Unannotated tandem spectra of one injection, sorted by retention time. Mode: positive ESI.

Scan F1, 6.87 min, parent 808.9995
mz,intensity
146.982,6
184.074,100
603.540,15
604.542,3
625.519,54
626.523,11
749.512,63
750.514,17
786.605,6
787.600,4

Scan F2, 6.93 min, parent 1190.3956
mz,intensity
184.072,9
625.509,3
749.512,5
774.583,2
782.596,2
786.601,84
787.607,20
788.624,2
788.655,2
808.587,91
809.578,13
810.589,2
1190.382,100

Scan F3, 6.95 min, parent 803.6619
mz,intensity
184.073,20
185.077,1
413.267,1
437.315,1
465.343,1
744.591,1
745.598,12
785.650,2
803.664,100

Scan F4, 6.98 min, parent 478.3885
mz,intensity
88.113,100

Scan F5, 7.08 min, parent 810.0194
mz,intensity
124.999,2
184.073,100

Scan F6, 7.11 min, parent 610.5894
mz,intensity
59.062,16
264.270,1
311.260,2
312.262,5
313.265,3
337.274,2
338.281,5
339.278,3
534.529,4
552.539,1
574.501,1
575.498,13
593.510,4
610.591,100

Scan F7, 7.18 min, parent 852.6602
mz,intensity
184.074,15
574.519,6
579.538,3
765.617,2
794.605,100

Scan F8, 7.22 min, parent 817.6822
mz,intensity
184.073,16
185.079,1
465.351,1
634.613,2
758.503,1
758.607,3
759.555,1
759.641,13
761.597,4
799.681,1
817.678,100

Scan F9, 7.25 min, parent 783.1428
mz,intensity
124.999,3
184.073,100
185.077,10
641.553,6
642.542,8
642.569,18
723.566,5
724.559,9

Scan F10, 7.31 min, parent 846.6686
mz,intensity
184.073,12
788.619,100
846.658,41

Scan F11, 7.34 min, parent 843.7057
mz,intensity
184.073,25
784.542,3
785.654,100
786.602,4
787.604,42

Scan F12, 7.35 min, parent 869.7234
mz,intensity
184.073,14
811.595,7
811.670,100
869.717,26

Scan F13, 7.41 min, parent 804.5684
mz,intensity
184.074,100
185.075,19
361.270,13
361.285,18
387.291,26
413.271,16
414.278,23
444.330,45
663.573,25
745.475,30
745.499,16
746.606,64
773.666,17
799.664,13

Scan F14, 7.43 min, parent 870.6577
mz,intensity
184.073,9
687.565,3
811.564,14
812.631,85
870.645,100

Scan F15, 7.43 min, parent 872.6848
mz,intensity
184.073,11
814.635,100

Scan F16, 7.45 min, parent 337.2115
mz,intensity
59.063,100
279.091,13
337.211,54

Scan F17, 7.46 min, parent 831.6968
mz,intensity
184.073,25
773.655,45
831.697,100

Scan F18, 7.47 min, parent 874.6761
mz,intensity
184.073,11
815.631,1
816.635,14
874.670,100

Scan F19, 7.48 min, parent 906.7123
mz,intensity
184.073,9
788.626,2
821.644,4
848.649,100
906.711,31

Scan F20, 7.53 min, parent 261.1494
mz,intensity
98.977,100
140.001,10
141.040,10
142.087,10
159.032,43
159.999,32
160.036,43
226.181,51
244.184,26

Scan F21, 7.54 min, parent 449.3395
mz,intensity
59.063,43
118.920,2
162.945,6
222.011,1
240.036,2
262.250,5
410.312,7
410.813,3
419.311,57
419.817,10
431.452,2
449.337,100

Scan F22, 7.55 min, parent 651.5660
mz,intensity
59.062,13
135.088,1
159.124,1
347.178,1
633.586,3
634.514,2
651.570,100

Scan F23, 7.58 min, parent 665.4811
mz,intensity
383.141,3
384.141,5
385.147,3
439.203,5
440.204,16
441.207,14
495.265,9
496.269,45
497.273,55
551.327,4
552.331,32
553.336,66
608.393,21
609.398,100

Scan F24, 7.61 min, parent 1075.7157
mz,intensity
373.097,2
413.267,13
685.434,94
1075.715,100

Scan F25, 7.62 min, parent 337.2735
mz,intensity
59.063,63
67.054,2
69.071,1
81.069,2
95.086,2
109.103,2
135.119,1
263.232,2
279.095,4
337.275,100

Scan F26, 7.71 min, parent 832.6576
mz,intensity
184.073,7
612.606,2
630.611,1
649.515,4
652.612,1
670.631,4
691.608,1
773.504,4
773.550,1
774.638,38
792.582,1
803.131,3
829.999,1
832.664,100

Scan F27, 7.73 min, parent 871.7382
mz,intensity
184.073,14
813.686,100
871.737,20

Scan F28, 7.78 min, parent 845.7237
mz,intensity
184.073,17
787.596,4
787.670,100
845.720,26

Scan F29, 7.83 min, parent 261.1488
mz,intensity
98.976,100
99.975,29
140.002,30
141.039,4
158.996,5
159.998,7
160.035,18
178.097,5
201.039,5
201.065,5
226.188,11

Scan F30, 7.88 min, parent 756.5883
mz,intensity
184.071,6
322.350,1
335.341,1
337.273,14
339.290,1
365.316,1
369.351,1
392.305,1
420.324,12
460.275,2
615.572,8
739.522,1
756.582,100

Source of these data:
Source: Homo sapiens
Neuropathy: no neuropathy
Method: reversed-phase LC-MS QTOF positive mode
Clinical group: Pre-diabetic
Material: plasma
Title: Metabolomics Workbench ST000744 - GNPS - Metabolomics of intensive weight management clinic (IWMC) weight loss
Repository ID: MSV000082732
